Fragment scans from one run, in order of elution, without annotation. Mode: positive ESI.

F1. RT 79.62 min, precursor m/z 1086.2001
1086.2136 100
1069.3021 85
1068.2659 79
1067.2128 25
793.6647 19
1050.6495 13
730.6177 13
1025.8483 13
972.5021 11
817.9521 11
477.5421 10
339.3339 10
833.1754 10
845.9374 9
1030.1027 9
678.6834 9
1057.6749 8
946.1459 8
553.4794 8
495.4977 8
453.4909 8
644.1699 7
455.2834 6
854.5499 6
1054.0553 6
749.5511 6
856.1041 5
761.8696 5

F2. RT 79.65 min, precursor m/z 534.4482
517.3165 100
516.5045 81
476.3370 66
518.3154 63
474.6883 33
472.6995 17
477.2289 16
371.3141 16
298.2765 15
366.3140 15
475.4263 14
312.3754 13
507.0365 13
324.1766 13
481.3413 13
377.4488 13

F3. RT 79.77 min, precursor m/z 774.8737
774.8757 100
775.1618 1
774.5753 1
775.2276 1
774.5115 1
775.2925 1
774.6368 1
775.0958 1
774.4437 1
774.3824 1

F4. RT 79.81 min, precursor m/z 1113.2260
1096.2279 100
1095.0756 31
239.2623 5
845.1752 4

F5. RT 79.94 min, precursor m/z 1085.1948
1068.2690 100
1067.3115 50
1085.1932 44
1050.2090 13
819.8065 7
459.3768 6
573.7016 5
717.9072 5
516.6136 4
632.6182 4
1039.2164 4
1001.1483 4
925.3648 4
605.7249 4
1049.0354 3
715.6282 3
832.7914 3
479.8586 3
1027.2493 3
831.6591 3

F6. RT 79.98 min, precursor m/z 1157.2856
1157.2893 100
1140.2787 18
1139.2168 13
861.1653 8
936.5289 8
905.6924 5
897.9248 5
983.3331 5
1148.7903 4
1117.2417 4
662.6201 4
954.7899 4
1115.1068 3
1101.2682 3
887.0114 3
951.1773 2
1094.5795 2
1106.8579 2
443.1859 2
1079.4470 2
380.3176 2
713.4824 1
693.8943 1
1134.3848 1
1031.2289 1
891.0117 1
442.5414 1

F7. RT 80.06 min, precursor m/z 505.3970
487.5327 100
447.3627 52
488.3931 48
445.3154 45
497.2853 43
464.1760 16
448.3748 15
500.1722 15
238.1336 12
489.1529 12
174.1609 11
428.4378 11
446.3217 11
417.4268 10
225.0276 10
469.3942 10
109.0473 10
360.1757 9
467.1346 9
482.2524 9
449.8389 8
418.3024 8
295.1981 7
406.3036 7
377.1368 7
478.5097 7
410.9418 6
200.1579 6

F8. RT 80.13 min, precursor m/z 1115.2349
1098.3569 100
1097.5922 40
786.9608 10
747.8459 9
459.4926 8
588.4374 8
879.7613 5
712.1749 5
282.7813 5
1096.3889 5
997.1895 4
863.7065 4
615.7867 4
1025.6068 4
843.9388 4
292.3274 3
733.9763 3
1068.9092 3
294.8080 3

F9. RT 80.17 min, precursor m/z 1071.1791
1054.1689 100
731.8627 4

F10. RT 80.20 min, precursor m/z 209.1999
149.0571 100
191.0177 85
167.0738 47
139.1548 9

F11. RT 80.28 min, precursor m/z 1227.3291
1210.3291 100
1209.3375 6

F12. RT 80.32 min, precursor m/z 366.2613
309.0544 100
349.3802 93
340.1740 40
278.8546 23
348.2975 21
306.3793 16
324.2235 12
322.2637 11
221.2173 9
307.0684 8
297.2683 7
193.1069 6
235.1508 6
164.1167 6
310.2260 6
357.2712 5
121.0658 4
275.2697 4
290.0977 4
305.1838 4
319.9980 4
308.1405 4
153.1063 3

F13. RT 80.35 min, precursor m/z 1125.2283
1125.2247 100
924.0377 8
304.3618 6
489.5121 6
364.9721 6
263.9625 6
503.5039 6
336.1164 6
490.9402 6
459.1949 6
599.9767 6
165.9503 6
130.9390 6
380.0814 6
171.1438 6
371.4425 6
600.0268 6

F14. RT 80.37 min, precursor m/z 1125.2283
1108.3854 100
1107.3040 40
1090.4655 36
829.0626 11
1095.4525 11
856.2215 11
869.1649 9
602.7687 8
857.2763 8
1089.3970 8
633.0502 7
1094.4242 6
1081.5685 6
1096.4509 5
1097.1420 5
744.1603 5
743.4662 4
561.7230 4
831.0764 4
799.0222 4
1011.4207 4
1067.2743 4
926.3028 4
659.8986 4
898.2278 4
616.7271 3
927.1707 3
688.9315 3

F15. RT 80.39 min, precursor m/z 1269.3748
1252.5013 100
1251.7112 21
1216.5581 7
1016.4507 4
1140.4165 4
1185.3778 4
1030.3361 4

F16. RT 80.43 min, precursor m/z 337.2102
320.3979 100
318.6780 72
279.2206 65
139.0976 64
295.2436 60
277.9492 43
178.9420 41
259.0808 36
195.1248 34
207.0587 30
253.0001 27
296.0645 20
149.0772 19
277.2464 17
302.2604 11
112.0394 10
239.9888 8

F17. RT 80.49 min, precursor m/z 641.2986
624.3036 100
623.6701 30
340.0122 26
581.5276 7
524.6769 7
625.1685 4
583.4651 4
632.9355 3
446.9476 3

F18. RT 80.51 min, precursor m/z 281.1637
150.0258 100
151.0271 77
149.0229 46
104.8557 14
127.9095 13
112.9167 12

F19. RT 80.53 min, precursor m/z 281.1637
207.1137 100
206.1271 43
151.0718 20
205.1421 16
149.1196 11
150.1841 10
263.2268 10
245.2635 3

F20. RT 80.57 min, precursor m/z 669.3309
652.3287 100
295.2825 60
340.0913 21
552.6772 21
651.1708 7
611.5969 5
650.3923 4
283.3235 4

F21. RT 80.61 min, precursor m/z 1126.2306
1110.3916 100
1109.3746 55
1092.5640 15
1117.0481 13
1091.6077 11
1014.1565 8
855.1081 8
604.4162 7
800.4480 6
1081.4723 6
1067.3228 5
308.3164 5
642.5571 5
674.7065 4
341.0256 4
1098.4650 4
1083.2687 4
1042.8661 4
689.0097 4
898.2038 4
982.2005 4
1066.1447 4
846.9750 4
861.2821 4
843.0916 4
423.3778 4
1077.4270 4
1095.1488 3

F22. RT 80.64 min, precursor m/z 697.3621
680.3317 100
323.3625 76
580.7479 25
679.2734 20
340.1612 13
639.5370 8
552.6412 7
689.0912 6
311.3376 5
465.4351 5
441.7001 5
539.4911 4
641.7292 4
415.4476 3
437.4589 3
593.9181 3
680.9566 3

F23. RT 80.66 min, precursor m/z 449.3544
291.1623 100
290.2382 97
141.1421 72
142.1288 70
289.2475 41
99.0955 32
308.2610 28
309.3388 24
307.3145 16
431.3983 16
143.1596 13
150.1369 9
432.3046 8
149.0313 5
391.4377 5
288.1803 4
253.2037 3

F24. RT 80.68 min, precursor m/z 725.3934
608.7915 100
351.2958 68
708.4958 55
707.8542 22
707.1201 22
666.6674 15
580.9598 14
717.4520 10
352.2490 10
365.4198 9
667.8873 8
340.0968 8
627.7286 7
557.3497 5
640.4879 5
558.3685 5
689.5330 4
681.1817 4
465.4031 4
542.4176 4
387.3938 3
641.7705 3
364.3210 3
591.4395 3
694.5649 3
594.6731 3

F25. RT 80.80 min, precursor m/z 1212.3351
1196.6345 100
845.7170 61
1109.0507 51
1013.3281 49
834.8099 48
853.4883 46
1195.5944 46
616.5408 40
1043.3860 36
588.6849 31
1177.4575 29
1116.3027 27
1161.1276 26
848.0226 25
1122.2727 23
1083.3270 19
705.4716 18
825.8604 18
1135.5076 17
1152.4445 17
529.4096 17
1179.2346 16
1175.6111 15
587.3210 13
693.8250 9

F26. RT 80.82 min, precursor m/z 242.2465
184.1771 100
182.1083 75
143.1626 56
196.1947 56
183.1399 38
224.2753 17
225.2209 13
199.8144 11
198.8274 7
151.0234 7

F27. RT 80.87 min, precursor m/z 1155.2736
1138.3075 100
1137.1108 46
659.7623 12
578.1706 11
1133.1344 11
1145.9774 10
827.5272 10
1045.1545 9
1051.1448 8
897.0068 8
1068.2899 8
908.0495 8
282.3542 8
769.0447 7
982.1318 7
1097.2466 7
1117.0576 6
800.6625 6
508.6052 6
1119.3029 5
562.4904 5
605.7916 5
885.0011 5
857.2404 5
845.0444 5
786.6948 4
1095.7271 4
494.7708 3

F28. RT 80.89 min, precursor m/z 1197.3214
1180.4762 100
1161.3936 17
1179.0363 14
1139.9835 14
1162.3953 12
1155.4479 9
951.4929 9
1137.8312 8
1147.1804 7
603.8706 6
291.3376 6
573.4951 6
300.1606 6
1156.5179 6
767.8320 5
791.2101 5
1119.2299 5
876.6680 4
870.1688 4
743.1067 4
953.6829 4
965.2491 3
380.4644 3

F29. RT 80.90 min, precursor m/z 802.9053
802.9069 100
803.2027 1
803.2695 1
803.3387 1
803.1359 1

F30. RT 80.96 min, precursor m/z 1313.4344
1295.5155 100
1313.4529 87
1296.5656 14
1277.5936 12
1258.3606 7
1195.3628 6
711.7585 5
697.6451 5
1261.0255 5
877.9926 4
931.2726 4
1223.2858 4
1275.9436 4
460.4434 4
1128.4327 4
898.0927 4
1060.7235 3
1106.9441 3
1213.1293 3
883.8770 3
891.7574 3
696.5838 3
1278.3810 3

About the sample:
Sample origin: Homo sapiens
Mass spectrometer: LTQ Orbitrap Velos
This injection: time: 48 h; method: lipidomics, positive mode, HSS T3 column, LTQ Orbitrap Velos; extract: MPLEx chloroform phase (lipids); treatment: icMERS-CoV infection; material: primary human microvascular endothelial cells
Title: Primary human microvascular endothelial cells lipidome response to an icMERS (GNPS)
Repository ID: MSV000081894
